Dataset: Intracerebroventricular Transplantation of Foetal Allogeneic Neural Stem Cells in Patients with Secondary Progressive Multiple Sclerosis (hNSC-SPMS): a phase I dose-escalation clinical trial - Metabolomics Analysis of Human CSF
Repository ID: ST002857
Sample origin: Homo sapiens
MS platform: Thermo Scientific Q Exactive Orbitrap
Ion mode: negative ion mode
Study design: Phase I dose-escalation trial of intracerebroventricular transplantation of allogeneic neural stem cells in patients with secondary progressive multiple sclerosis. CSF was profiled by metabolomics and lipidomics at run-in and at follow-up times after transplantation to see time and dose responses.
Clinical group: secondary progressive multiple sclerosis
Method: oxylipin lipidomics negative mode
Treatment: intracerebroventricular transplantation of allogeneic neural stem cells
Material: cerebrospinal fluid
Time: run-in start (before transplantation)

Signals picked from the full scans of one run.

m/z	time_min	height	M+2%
276.858	0.05	2.2e4	-
510.120	0.05	2.1e4	-
174.933	0.07	2.0e4	-
204.966	0.12	2.0e4	-
236.930	0.12	2.1e4	-
228.960	0.14	2.1e4	-
175.087	0.15	2.1e4	-
268.825	0.17	2.1e4	-
156.077	0.17	2.0e4	-
215.129	0.19	2.2e4	-
275.152	0.20	2.1e4	-
257.959	0.20	2.0e4	-
218.104	0.20	2.0e4	-
125.899	0.20	2.5e4	-
244.120	0.21	2.2e4	-
283.265	0.21	2.2e4	-
217.952	0.22	2.1e4	-
178.993	0.23	2.2e4	-
285.909	0.23	2.2e4	-
271.228	0.23	2.1e4	-
180.114	0.24	2.3e4	-
365.885	0.24	2.2e4	-
132.044	0.24	2.1e4	-
213.113	0.27	2.2e4	-
238.120	0.28	2.1e4	-
175.087	0.29	2.4e4	-
223.120	0.30	2.4e4	-
223.109	0.30	2.3e4	-
275.152	0.30	2.2e4	-
163.846	0.31	2.1e4	-
279.971	0.32	2.3e4	-
179.954	0.33	2.1e4	-
251.115	0.34	3.1e4	-
243.125	0.34	2.4e4	-
181.918	0.34	2.3e4	-
256.121	0.34	2.2e4	-
112.050	0.34	2.7e4	-
253.218	0.35	2.5e4	-
122.071	0.35	2.3e4	-
216.853	0.35	2.2e4	-
200.094	0.36	2.8e4	-
143.035	0.36	2.6e4	-
174.077	0.36	2.6e4	-
195.088	0.36	2.5e4	-
192.936	0.36	2.3e4	-
204.966	0.36	2.2e4	-
237.099	0.36	2.9e4	-
259.999	0.36	2.9e4	-
227.094	0.36	2.1e4	-
198.078	0.37	4.1e4	-
204.089	0.37	3.8e4	-
231.089	0.37	3.3e4	-
122.024	0.37	2.8e4	-
210.078	0.37	2.5e4	-
115.029	0.37	2.3e4	-
131.043	0.37	2.3e4	-
258.100	0.37	2.3e4	-
196.062	0.37	2.3e4	-
145.040	0.37	2.2e4	-
185.046	0.37	2.2e4	-
219.967	0.37	2.2e4	-
140.034	0.37	2.1e4	-
107.035	0.38	1.5e5	-
230.105	0.38	3.8e4	-
167.046	0.38	3.2e4	-
220.084	0.38	2.9e4	-
181.061	0.38	2.8e4	-
181.072	0.38	2.8e4	-
129.030	0.38	2.7e4	-
186.067	0.38	2.7e4	-
213.088	0.38	2.6e4	-
129.045	0.38	2.5e4	-
160.062	0.38	2.4e4	-
249.099	0.38	2.0e4	-
228.089	0.38	4.4e4	-
190.073	0.38	4.3e4	-
200.057	0.38	2.8e4	-
167.057	0.38	2.7e4	-
218.068	0.38	2.6e4	-
185.949	0.38	2.4e4	-
170.056	0.38	2.4e4	-
255.100	0.38	2.3e4	-
338.859	0.38	2.2e4	-
171.067	0.39	1.2e5	-
160.051	0.39	1.2e5	-
202.073	0.39	7.6e4	-
141.030	0.39	6.3e4	-
172.062	0.39	5.5e4	-
158.035	0.39	4.0e4	-
137.046	0.39	3.8e4	-
194.057	0.39	3.0e4	-
108.055	0.39	2.6e4	-
212.094	0.39	2.5e4	-
209.068	0.39	2.2e4	-
134.035	0.40	3.0e5	-
122.035	0.40	2.9e5	-
163.062	0.40	2.5e5	-
175.062	0.40	1.6e5	-
149.046	0.40	1.0e5	-
107.043	0.40	9.8e4	-
150.030	0.40	6.0e4	-
142.040	0.40	4.8e4	-
172.051	0.40	4.5e4	-
214.073	0.40	4.4e4	-
203.057	0.40	3.9e4	-
188.057	0.40	3.3e4	-
196.072	0.40	3.2e4	-
168.041	0.40	3.0e4	-
147.030	0.40	2.7e4	-
135.030	0.40	2.5e4	-
159.030	0.40	2.4e4	-
243.100	0.40	2.4e4	-
180.041	0.40	2.3e4	-
139.062	0.40	2.1e4	-
199.072	0.40	2.0e4	-
148.051	0.40	3.5e5	-
136.051	0.40	2.8e5	-
157.051	0.40	1.3e5	-
133.051	0.40	1.2e5	-
164.046	0.40	1.2e5	-
152.046	0.40	1.1e5	-
113.034	0.40	8.2e4	-
201.078	0.40	7.6e4	-
173.046	0.40	6.6e4	-
193.073	0.40	6.5e4	-
199.062	0.40	4.2e4	-
232.084	0.40	3.8e4	-
135.019	0.40	3.6e4	-
257.958	0.40	3.2e4	-
162.030	0.40	3.1e4	-
104.042	0.40	3.1e4	-
153.030	0.40	3.0e4	-
162.078	0.40	2.5e4	-
177.041	0.40	2.4e4	-
234.100	0.40	2.3e4	-
241.084	0.40	2.3e4	-
158.046	0.40	2.1e4	-
176.057	0.40	2.1e4	-
230.068	0.40	2.1e4	-
145.051	0.41	1.8e5	-
121.051	0.41	1.6e5	-
137.035	0.41	1.3e5	-
118.040	0.41	1.1e5	-
146.035	0.41	8.3e4	-
205.073	0.41	6.4e4	-
138.030	0.41	6.3e4	-
186.078	0.41	5.7e4	-
149.035	0.41	5.2e4	-
156.056	0.41	4.8e4	-
182.057	0.41	3.6e4	-
208.072	0.41	3.2e4	-
135.067	0.41	3.0e4	-
184.062	0.41	2.8e4	-
169.051	0.41	2.7e4	-
119.034	0.42	1.6e5	-
189.078	0.42	1.1e5	-
140.046	0.42	1.1e5	-
187.062	0.42	1.0e5	-
119.024	0.42	1.0e5	-
178.062	0.42	9.3e4	-
179.057	0.42	6.4e4	-
216.089	0.42	6.4e4	-
126.030	0.42	6.1e4	-
191.057	0.42	5.9e4	-
176.046	0.42	5.2e4	-
190.062	0.42	4.7e4	-
120.019	0.42	4.7e4	-
217.073	0.42	4.0e4	-
163.051	0.42	3.4e4	-
116.034	0.42	3.2e4	-
242.105	0.42	2.8e4	-
246.100	0.42	2.7e4	-
226.073	0.42	2.5e4	-
221.068	0.42	2.5e4	-
263.115	0.42	2.4e4	-
121.059	0.42	2.3e4	-
132.019	0.42	2.2e4	-
235.084	0.42	2.1e4	-
183.067	0.42	3.7e4	-
213.078	0.42	3.5e4	-
244.084	0.42	2.5e4	-
217.952	0.44	2.0e4	-
260.116	0.45	2.7e4	-
256.937	0.45	2.2e4	-
117.045	0.45	2.7e4	-
274.131	0.45	2.2e4	-
248.115	0.45	2.2e4	-
155.071	0.47	2.2e4	-
218.104	0.48	2.7e4	-
244.120	0.48	2.5e4	-
154.946	0.48	2.3e4	-
190.873	0.48	2.2e4	-
140.058	0.49	2.7e4	-
257.995	0.49	2.1e4	-
213.888	0.49	2.1e4	-
223.109	0.49	2.1e4	-
207.114	0.49	2.6e4	-
238.120	0.49	2.3e4	-
129.866	0.49	2.3e4	-
275.152	0.49	2.1e4	-
